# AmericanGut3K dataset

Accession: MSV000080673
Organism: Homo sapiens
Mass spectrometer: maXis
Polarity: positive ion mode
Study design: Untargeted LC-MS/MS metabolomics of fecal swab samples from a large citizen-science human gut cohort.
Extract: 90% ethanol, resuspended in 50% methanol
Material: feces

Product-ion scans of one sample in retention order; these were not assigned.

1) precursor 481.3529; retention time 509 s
m/z (Th)	Intensity
85.0975	5
133.0805	5
135.1158	5
166.0862	5
199.1676	10
261.2204	6
311.2902	9
348.3066	5
403.3870	6
481.3513	100

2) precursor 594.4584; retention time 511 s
m/z (Th)	Intensity
310.3133	4
311.2946	100
312.2974	15
594.4573	33

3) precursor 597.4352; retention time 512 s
m/z (Th)	Intensity
133.0858	10
310.3150	6
311.2953	100
312.2975	35
549.4324	6
577.4844	7
579.4871	8
594.4570	35
595.4573	20
597.4335	26

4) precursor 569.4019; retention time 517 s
m/z (Th)	Intensity
81.0308	3
115.1092	5
173.1523	7
185.1371	3
227.1979	4
231.1983	4
311.2973	4
312.3013	3
566.4105	4
569.4059	100

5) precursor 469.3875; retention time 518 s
m/z (Th)	Intensity
141.1622	2
171.0195	2
227.1962	2
264.1439	2
329.3279	2
466.4999	4
466.5393	2
467.3355	25
467.4967	2
469.3871	100

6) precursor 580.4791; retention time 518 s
m/z (Th)	Intensity
115.1115	9
311.2962	100
312.2973	24
339.3244	6
391.3621	8
541.4601	7
559.4706	17
560.4747	9
577.4841	6
580.4798	63

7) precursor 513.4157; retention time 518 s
m/z (Th)	Intensity
87.0428	2
209.2663	2
256.2484	2
283.2555	2
339.8988	2
397.3842	2
486.0473	2
511.3012	4
511.3641	57
513.4115	100

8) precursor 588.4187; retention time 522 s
m/z (Th)	Intensity
89.0597	7
133.0885	10
199.1684	7
227.1994	100
228.2025	30
255.2271	5
585.3746	6
585.4317	48
585.9080	5
586.4343	29

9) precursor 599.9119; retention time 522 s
m/z (Th)	Intensity
89.0564	3
125.0946	3
175.1310	6
177.1142	6
199.1702	5
227.1997	100
228.2010	16
255.2299	9
283.2623	4
597.4383	4

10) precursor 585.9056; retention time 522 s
m/z (Th)	Intensity
89.0579	6
227.1997	100
228.2065	17
255.2316	7
525.4091	4
582.4015	5
582.8940	6
582.9230	4
583.4151	8
585.9071	29

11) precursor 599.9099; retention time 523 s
m/z (Th)	Intensity
81.0681	4
89.0600	5
177.1127	3
227.1999	100
228.2027	18
255.2333	10
283.2632	8
395.7671	3
579.5041	5
597.4174	8

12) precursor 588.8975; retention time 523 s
m/z (Th)	Intensity
95.0835	5
183.1760	5
199.1691	5
227.2004	100
228.2030	13
283.2592	4
311.2929	5
585.4351	14
585.9075	23
586.4101	14

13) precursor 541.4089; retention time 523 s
m/z (Th)	Intensity
87.0451	4
133.0862	3
227.1897	3
261.1678	3
282.2806	5
283.2899	5
322.2310	3
538.5260	4
539.4172	4
541.4095	100

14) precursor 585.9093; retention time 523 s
m/z (Th)	Intensity
89.0590	4
199.1677	5
227.2012	100
228.2042	17
255.2333	7
256.2341	3
311.2957	4
583.4246	4
583.9361	8
585.9112	27

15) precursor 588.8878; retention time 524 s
m/z (Th)	Intensity
183.1743	5
199.1657	6
227.2011	100
228.2052	13
255.2305	9
323.2164	5
585.9059	29
586.4148	16
586.9135	13
588.8880	47

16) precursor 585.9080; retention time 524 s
m/z (Th)	Intensity
199.1690	6
227.2013	100
228.2066	9
255.2327	9
583.4263	9
585.9105	35

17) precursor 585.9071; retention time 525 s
m/z (Th)	Intensity
115.1099	5
183.1786	4
199.1683	16
227.1996	100
228.2051	17
255.2332	8
283.2637	6
583.4319	4
583.9393	7
585.9081	25

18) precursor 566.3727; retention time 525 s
m/z (Th)	Intensity
199.1634	7
227.1996	57
228.2043	8
255.2337	4
283.2631	9
310.3080	7
311.2940	6
563.8934	17
564.3921	7
566.3749	100

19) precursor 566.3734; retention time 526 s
m/z (Th)	Intensity
183.1724	5
199.1686	6
227.2001	73
228.2063	10
255.2291	5
310.3055	4
323.2113	3
563.9034	12
564.3983	8
566.3713	100

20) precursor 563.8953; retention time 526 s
m/z (Th)	Intensity
183.1758	5
199.1675	6
227.2007	100
228.2049	12
229.2043	5
282.2791	6
283.2649	5
311.3022	5
561.3222	6
563.8903	13

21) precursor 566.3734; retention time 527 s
m/z (Th)	Intensity
89.0588	5
199.1718	5
227.2003	61
228.2029	11
282.2803	11
283.2661	5
311.2992	5
563.8950	18
564.4013	14
566.3732	100

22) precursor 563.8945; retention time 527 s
m/z (Th)	Intensity
183.1786	12
227.2006	100
228.2065	19
255.2317	12
282.2809	13
311.2947	12
561.3221	23
561.3751	10
562.3347	18
563.8983	39

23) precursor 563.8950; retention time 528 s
m/z (Th)	Intensity
173.1580	14
227.1989	100
228.2029	25
255.2300	14
282.2793	21
283.2601	22
310.3132	31
561.3346	23
562.3311	29
563.8987	36

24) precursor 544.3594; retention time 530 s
m/z (Th)	Intensity
163.1150	6
164.1109	7
199.1732	10
227.2002	33
255.2287	7
283.2704	11
347.1447	6
541.3671	14
541.5264	6
544.3566	100

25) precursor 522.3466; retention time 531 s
m/z (Th)	Intensity
89.0589	23
127.1496	8
133.0779	8
184.1765	14
227.1997	86
311.2917	9
359.2745	17
364.1655	8
519.8347	9
522.3448	100

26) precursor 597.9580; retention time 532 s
m/z (Th)	Intensity
87.0436	33
115.1106	25
117.0904	47
173.1534	100
214.1558	32
255.2307	24
311.2939	34
594.5001	28

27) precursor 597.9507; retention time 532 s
m/z (Th)	Intensity
87.0398	30
115.1085	80
117.0890	100
173.1539	95
185.1353	35
243.1763	31
311.2961	51
312.3038	45
594.4898	59
594.5958	38

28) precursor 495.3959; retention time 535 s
m/z (Th)	Intensity
98.9826	100
109.0997	7
116.9984	8
157.1238	8
267.1602	16
283.2672	8
433.3409	7
435.3449	21
435.3714	29
447.4317	9

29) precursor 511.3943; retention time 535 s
m/z (Th)	Intensity
142.0255	4
227.2014	23
242.0531	4
255.2324	4
465.3469	4
508.5478	16
508.5915	4
509.3860	67
509.5517	13
511.4018	100

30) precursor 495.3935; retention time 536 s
m/z (Th)	Intensity
80.9742	5
98.9828	100
133.0856	7
149.1313	5
171.1424	5
228.2048	5
256.2402	7
267.1765	17
435.3636	23
457.3442	5

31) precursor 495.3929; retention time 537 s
m/z (Th)	Intensity
98.9829	100
116.9962	16
267.1470	9
267.1730	16
268.1757	20
284.8029	8
344.1724	8
435.3602	33
447.4254	8
493.4789	10

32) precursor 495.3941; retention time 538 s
m/z (Th)	Intensity
87.0464	9
98.9828	100
239.7509	9
267.1742	14
269.1800	6
435.3630	16
436.3594	6
437.3721	6
457.3420	9
493.4220	7

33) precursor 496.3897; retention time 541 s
m/z (Th)	Intensity
87.0466	4
98.9826	100
116.9927	16
206.1502	6
267.1697	11
400.4694	4
435.3680	22
436.3613	6
457.3349	12
494.4614	5

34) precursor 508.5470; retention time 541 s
m/z (Th)	Intensity
110.1065	9
127.1493	9
161.0775	9
256.2622	16
267.1645	9
311.2984	18
471.3594	9
493.2852	9
504.9935	9
508.5494	100

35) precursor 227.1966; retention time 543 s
m/z (Th)	Intensity
85.0992	5
227.1987	100

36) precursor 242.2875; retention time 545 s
m/z (Th)	Intensity
174.0994	8
200.1068	3
215.1758	5
233.0057	5
242.2840	100

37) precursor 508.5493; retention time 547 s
m/z (Th)	Intensity
227.1706	4
227.1979	6
228.2032	6
256.2624	11
257.2641	4
311.2945	7
391.3630	4
439.1233	6
505.3250	6
508.5448	100

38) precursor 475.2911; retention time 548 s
m/z (Th)	Intensity
98.9836	100
116.9931	9
267.1702	23
268.1683	4
363.1765	4
419.2357	6
435.3562	16
436.3689	4
475.2923	4

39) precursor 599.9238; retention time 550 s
m/z (Th)	Intensity
87.0425	22
117.0899	24
183.1741	9
227.1991	87
228.2031	22
255.2309	100
256.2355	8
283.2683	9
597.4496	23
599.9265	73

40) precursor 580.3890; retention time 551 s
m/z (Th)	Intensity
87.0424	7
95.0831	5
227.2011	30
255.2317	33
282.2796	6
283.2602	11
577.9045	13
578.4088	20
578.4854	7
580.3908	100

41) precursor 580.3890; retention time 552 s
m/z (Th)	Intensity
227.1998	32
229.1416	6
255.2333	35
280.2621	5
283.2616	12
559.4675	5
560.4705	5
577.9075	12
578.4155	9
580.3898	100

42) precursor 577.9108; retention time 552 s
m/z (Th)	Intensity
117.0904	19
133.0872	15
175.1344	13
227.1978	36
228.2057	22
244.1634	15
255.2321	100
561.4871	11
575.3755	24
577.9097	41

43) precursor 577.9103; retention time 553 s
m/z (Th)	Intensity
89.0566	17
117.0896	51
175.1342	33
227.1988	100
228.2031	30
255.2302	87
297.2664	19
324.2852	14
575.3808	33
577.9116	63

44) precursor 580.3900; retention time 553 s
m/z (Th)	Intensity
215.1449	7
227.2022	24
228.2037	6
255.2307	26
281.2913	6
283.2617	8
577.4563	5
577.9126	8
578.3942	7
580.3911	100

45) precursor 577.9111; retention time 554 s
m/z (Th)	Intensity
81.0287	25
95.0844	29
117.0889	78
175.1326	39
227.2038	100
228.2091	29
255.2306	63
575.3834	28
576.3826	29
577.9080	59

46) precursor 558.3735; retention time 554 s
m/z (Th)	Intensity
87.0413	11
124.0857	42
171.1318	7
227.2035	24
228.2027	12
255.2342	12
323.2260	9
515.3068	9
556.3654	10
558.3763	100

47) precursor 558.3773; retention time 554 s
m/z (Th)	Intensity
87.0457	6
124.0865	16
173.1569	5
227.2012	10
255.2309	19
256.2330	8
283.2650	8
293.2098	6
556.3880	8
558.3763	100

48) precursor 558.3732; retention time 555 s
m/z (Th)	Intensity
87.0402	14
117.0905	13
124.0870	36
183.1812	15
189.0379	15
227.2000	34
255.2316	40
301.2101	14
556.3716	25
558.3734	100

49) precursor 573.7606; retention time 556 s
m/z (Th)	Intensity
81.0295	18
117.0916	50
175.1311	40
204.1583	38
227.1997	100
233.1708	31
251.1874	17
262.2047	26
274.1955	19
571.4179	62

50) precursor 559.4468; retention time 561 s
m/z (Th)	Intensity
124.0855	8
171.1376	12
172.1418	4
199.1682	10
227.2004	100
228.2032	14
255.2336	9
283.2662	8
539.5132	4
556.5254	7

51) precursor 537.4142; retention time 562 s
m/z (Th)	Intensity
198.9083	5
201.1270	3
228.2051	3
255.2317	3
282.2818	15
283.2762	3
299.3043	4
499.2700	3
535.5776	3
537.4126	100

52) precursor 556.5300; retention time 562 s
m/z (Th)	Intensity
124.0858	19
171.1375	13
227.2013	100
270.2777	13
283.2621	8
285.2955	7
520.5052	12
538.5166	33
539.5253	19
556.5332	52

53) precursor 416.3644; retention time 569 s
m/z (Th)	Intensity
123.0818	5
150.0678	10
151.0745	64
152.0797	5
177.0890	5
191.1075	20
201.0703	3
205.1182	5
414.3945	4
416.3663	100

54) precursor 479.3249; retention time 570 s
m/z (Th)	Intensity
98.9830	100
100.9892	3
116.9923	8
267.1710	12
435.3610	18
479.3249	14

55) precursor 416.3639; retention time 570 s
m/z (Th)	Intensity
150.0662	14
151.0751	55
152.0811	10
165.0923	4
177.0880	3
191.1053	14
205.1195	5
397.3519	3
414.3742	4
416.3644	100

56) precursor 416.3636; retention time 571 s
m/z (Th)	Intensity
108.0555	6
150.0671	15
151.0755	59
152.0806	15
163.0760	5
177.0902	11
178.0946	7
191.1069	23
205.1229	7
416.3645	100

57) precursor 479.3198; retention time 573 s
m/z (Th)	Intensity
98.9836	100
116.9921	8
169.1908	4
267.1734	13
435.3572	11
436.3607	6
479.3248	16

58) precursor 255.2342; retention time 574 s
m/z (Th)	Intensity
100.0812	8
135.0889	9
212.2387	10
255.2318	100

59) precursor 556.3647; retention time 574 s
m/z (Th)	Intensity
87.0425	41
109.1002	33
124.0853	100
284.3000	47
312.2566	25
521.5166	25
538.5264	77
538.5703	24
539.5261	36
554.4256	69

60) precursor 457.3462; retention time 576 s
m/z (Th)	Intensity
153.0057	5
226.0978	8
286.9661	6
359.4427	4
411.2793	10
455.3299	10
455.4308	4
457.3405	100

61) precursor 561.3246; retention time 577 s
m/z (Th)	Intensity
124.0870	79
128.0735	8
136.1219	8
282.2429	8
282.2812	18
415.2412	9
544.5132	9
559.3773	71
559.4720	10
561.3292	100

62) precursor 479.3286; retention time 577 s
m/z (Th)	Intensity
98.9830	100
116.9946	10
267.1719	15
435.3606	12
436.3722	3
479.3230	24

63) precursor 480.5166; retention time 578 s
m/z (Th)	Intensity
87.0419	14
98.9808	27
166.1658	8
268.1771	17
282.6859	9
311.1417	10
311.2971	8
312.1343	15
436.3739	10
480.5166	100

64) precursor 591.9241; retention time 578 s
m/z (Th)	Intensity
227.1963	60
236.2430	42
255.2351	100
310.3082	74
311.3126	49
348.2534	49
366.2682	53
588.4240	42
589.3633	88
590.4071	46

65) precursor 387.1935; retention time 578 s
m/z (Th)	Intensity
97.0592	31
123.1177	35
187.1421	26
339.3466	32
340.2668	19
341.1931	43
369.2113	37
371.3123	31
385.2906	100
385.3499	20

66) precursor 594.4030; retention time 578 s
m/z (Th)	Intensity
117.0895	6
175.1301	6
227.2013	14
255.2317	8
282.2825	6
283.2556	12
576.5667	5
592.3872	6
592.4313	12
594.4037	100

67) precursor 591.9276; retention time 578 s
m/z (Th)	Intensity
166.1210	35
227.2010	51
255.2332	82
283.2640	100
284.2652	70
311.2921	39
339.2954	43
589.3607	56
589.4264	68
591.9316	57

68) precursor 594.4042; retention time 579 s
m/z (Th)	Intensity
117.0903	7
175.1335	11
227.1993	12
255.2307	12
283.2642	7
311.3011	8
591.9225	15
592.3838	8
592.4323	11
594.4082	100

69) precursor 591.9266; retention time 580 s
m/z (Th)	Intensity
115.0794	26
227.2006	84
255.2344	43
283.2594	57
310.3112	35
311.2857	26
588.4186	49
589.3646	57
590.3632	38
591.9211	100

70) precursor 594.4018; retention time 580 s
m/z (Th)	Intensity
87.0430	5
227.1949	8
228.2027	8
311.2973	7
321.2967	6
585.9268	8
591.3610	10
591.9296	8
592.5157	10
594.4036	100

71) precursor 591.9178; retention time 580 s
m/z (Th)	Intensity
85.1036	42
95.0846	85
227.1982	58
228.2046	40
255.2311	100
283.2677	67
310.3084	51
461.2819	50
590.3588	39
591.9266	90

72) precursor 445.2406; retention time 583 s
m/z (Th)	Intensity
81.0680	9
135.0798	10
165.0888	13
247.2265	9
345.3064	8
400.2331	16
425.3832	10
443.2990	26
443.3304	26
445.2352	100

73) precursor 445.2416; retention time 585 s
m/z (Th)	Intensity
115.9614	6
176.1397	7
177.0873	7
207.1690	14
243.1360	12
343.1953	7
399.2439	20
400.2542	9
443.2932	34
445.2448	100

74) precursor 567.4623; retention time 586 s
m/z (Th)	Intensity
266.2855	44
282.2788	32
283.2856	19
284.2924	50
310.3106	31
534.5274	23
552.5331	100
553.5465	27
565.5690	16
567.4579	68

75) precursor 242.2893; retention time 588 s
m/z (Th)	Intensity
85.1014	100
127.1457	47
214.2153	40
240.7446	60

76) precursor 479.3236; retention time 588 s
m/z (Th)	Intensity
98.9834	100
116.9942	7
267.1698	14
282.0483	6
283.2617	6
435.3570	41
436.3583	11
463.7974	6
476.3047	7
479.3236	52

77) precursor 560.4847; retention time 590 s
m/z (Th)	Intensity
124.0860	50
227.1989	63
228.2037	33
245.2290	12
255.2313	100
267.1664	19
293.0647	13
394.9490	15
425.2950	12
499.5050	12

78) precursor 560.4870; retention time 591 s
m/z (Th)	Intensity
124.0869	44
125.0850	16
171.1374	15
199.1716	16
227.1994	31
255.2299	100
317.1357	16
469.7141	15
478.9768	21
557.4088	18

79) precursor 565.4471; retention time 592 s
m/z (Th)	Intensity
132.0995	6
176.1962	3
282.2777	6
310.3074	5
326.2774	3
549.4456	3
562.3245	4
562.3522	5
563.3652	4
565.4457	100

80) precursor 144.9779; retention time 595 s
m/z (Th)	Intensity
121.9656	100
131.9611	13
133.9582	4
144.9814	29

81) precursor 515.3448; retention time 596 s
m/z (Th)	Intensity
133.0778	8
266.1253	6
327.1977	6
373.1551	8
469.3152	16
483.2798	11
491.8022	7
512.4961	7
513.3633	14
515.3500	100

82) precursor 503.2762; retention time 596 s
m/z (Th)	Intensity
81.0669	7
251.0406	8
258.1211	6
343.1702	5
399.2403	5
437.2356	5
457.2713	11
459.3457	5
501.3388	11
503.2827	100

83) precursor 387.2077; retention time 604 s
m/z (Th)	Intensity
262.1514	48
267.0861	62
341.2082	76
342.1932	66
385.2571	100

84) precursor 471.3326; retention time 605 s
m/z (Th)	Intensity
109.1009	8
151.1087	8
281.0800	7
311.2910	15
430.4140	9
469.3136	18
471.3302	100

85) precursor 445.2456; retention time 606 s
m/z (Th)	Intensity
77.0624	44
120.0919	52
137.0606	40
140.0407	54
175.1375	46
275.1074	56
315.1856	48
371.2279	68
442.2893	60
443.3083	100

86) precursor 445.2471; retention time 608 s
m/z (Th)	Intensity
115.9640	5
183.0748	5
330.2207	9
381.2062	5
390.6584	8
400.3697	8
425.3156	6
443.2952	31
443.3399	31
445.2420	100

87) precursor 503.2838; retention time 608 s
m/z (Th)	Intensity
175.1324	14
311.2927	7
339.3467	7
457.2856	11
472.3951	9
482.3418	7
500.3735	9
501.2979	8
501.3423	12
503.2801	100

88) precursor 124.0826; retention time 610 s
m/z (Th)	Intensity
83.0595	3
121.9637	3
124.0858	100

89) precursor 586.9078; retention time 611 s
m/z (Th)	Intensity
89.0589	23
137.1355	20
182.1996	19
284.2610	22
353.2075	23
394.3052	19
480.5162	23
584.4323	41
585.3927	28
586.9038	100

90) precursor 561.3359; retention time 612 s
m/z (Th)	Intensity
177.0949	8
327.3405	6
515.2972	7
516.3326	9
517.3179	9
558.4358	7
559.3840	74
559.4752	7
559.5151	13
561.3277	100

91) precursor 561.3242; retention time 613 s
m/z (Th)	Intensity
93.0686	5
124.0878	5
310.3110	6
469.3086	7
479.3031	5
489.2235	6
515.3064	7
559.3822	95
559.5146	7
561.3220	100

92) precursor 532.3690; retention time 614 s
m/z (Th)	Intensity
81.0313	10
155.0826	11
194.1137	11
249.0528	10
252.0532	14
445.4064	11
488.0044	8
508.8272	8
530.3412	14
532.3668	100

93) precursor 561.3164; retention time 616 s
m/z (Th)	Intensity
89.0581	6
340.1229	7
352.9612	6
457.2708	11
516.2838	11
559.0947	7
559.2918	8
559.3826	100
559.4439	6
559.5172	22

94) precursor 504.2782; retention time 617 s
m/z (Th)	Intensity
139.9843	32
155.0111	30
323.2490	28
346.0931	26
369.2315	35
399.2354	26
457.2846	33
462.2520	51
501.3358	85
504.2818	100

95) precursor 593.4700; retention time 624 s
m/z (Th)	Intensity
161.1204	3
310.3147	8
327.3352	4
504.3154	3
590.3364	7
590.4346	3
591.3537	4
591.4239	3
591.9167	3
593.4751	100

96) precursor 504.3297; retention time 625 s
m/z (Th)	Intensity
140.0297	37
148.0368	29
158.0663	37
193.9947	26
195.0176	49
295.0659	25
311.2915	100
457.2806	43
458.3015	36
468.4093	27

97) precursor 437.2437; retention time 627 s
m/z (Th)	Intensity
98.9834	100
100.9923	3
116.9938	13
127.9808	3
267.1734	5
421.3466	4

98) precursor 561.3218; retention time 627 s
m/z (Th)	Intensity
140.0800	5
412.2870	5
457.2767	6
515.3122	13
530.5034	5
547.3223	5
558.3738	7
559.3796	71
559.5178	11
561.3217	100

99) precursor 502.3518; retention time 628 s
m/z (Th)	Intensity
81.0720	30
87.0407	51
383.1207	40
399.2175	45
457.2861	60
499.3551	75
500.3657	100

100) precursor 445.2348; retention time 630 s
m/z (Th)	Intensity
233.1743	46
353.1797	34
354.1681	63
357.1765	45
386.3922	52
399.2391	55
402.7207	34
402.9850	39
406.2051	46
443.3022	100

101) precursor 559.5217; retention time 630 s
m/z (Th)	Intensity
87.0410	16
175.1333	7
185.0695	8
207.1482	9
239.1981	8
251.1354	7
515.3242	14
556.4294	11
557.4019	8
559.5158	100
